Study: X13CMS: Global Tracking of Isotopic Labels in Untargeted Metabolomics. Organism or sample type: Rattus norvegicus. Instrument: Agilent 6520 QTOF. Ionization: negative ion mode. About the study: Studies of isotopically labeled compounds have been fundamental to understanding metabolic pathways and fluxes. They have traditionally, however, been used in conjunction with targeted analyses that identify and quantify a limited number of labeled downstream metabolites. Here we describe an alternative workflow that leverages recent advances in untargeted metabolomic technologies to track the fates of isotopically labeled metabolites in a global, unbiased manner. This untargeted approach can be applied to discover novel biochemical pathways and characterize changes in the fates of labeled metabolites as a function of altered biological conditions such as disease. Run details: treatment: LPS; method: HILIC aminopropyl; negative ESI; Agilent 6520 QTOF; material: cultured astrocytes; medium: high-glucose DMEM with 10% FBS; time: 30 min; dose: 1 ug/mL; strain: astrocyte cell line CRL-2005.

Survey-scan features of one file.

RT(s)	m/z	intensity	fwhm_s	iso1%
110	894.579	7.5e3	6	58
110	134.060	6.2e3	4	-
110	892.565	5.6e3	5	-
110	896.590	5.1e3	6	60
110	277.113	5.0e3	6	-
110	143.105	4.7e3	26	-
110	199.102	3.4e3	7	-
110	793.396	2.9e3	7	64
110	752.379	2.7e3	23	-
110	777.399	2.6e3	32	-
110	262.075	2.5e3	5	-
110	761.404	2.4e3	12	-
111	109.039	4.7e3	8	-
111	111.045	4.3e3	8	-
111	106.040	3.2e3	6	-
111	97.063	2.6e3	5	-
111	132.014	2.5e3	27	-
111	136.989	2.3e3	12	-
111	217.036	2.3e3	8	-
112	275.106	7.1e3	19	-
112	249.165	5.8e3	4	-
112	840.545	5.5e3	8	54
112	129.055	4.2e3	30	-
112	712.389	3.0e3	7	-
112	864.557	2.8e3	5	-
112	878.568	2.3e3	4	-
112	117.048	9.0e3	4	-
112	830.576	3.5e3	9	65
112	136.936	2.6e3	13	-
112	353.142	2.4e3	7	-
113	816.555	1.0e4	8	47
113	832.570	4.8e3	8	54
113	100.039	2.7e3	22	-
114	144.044	1.0e4	5	-
114	804.561	6.7e3	8	-
114	101.058	5.1e3	43	-
114	1578.118	3.3e3	7	-
114	802.554	2.5e3	8	64
115	117.089	3.8e3	6	-
115	339.140	3.0e3	5	-
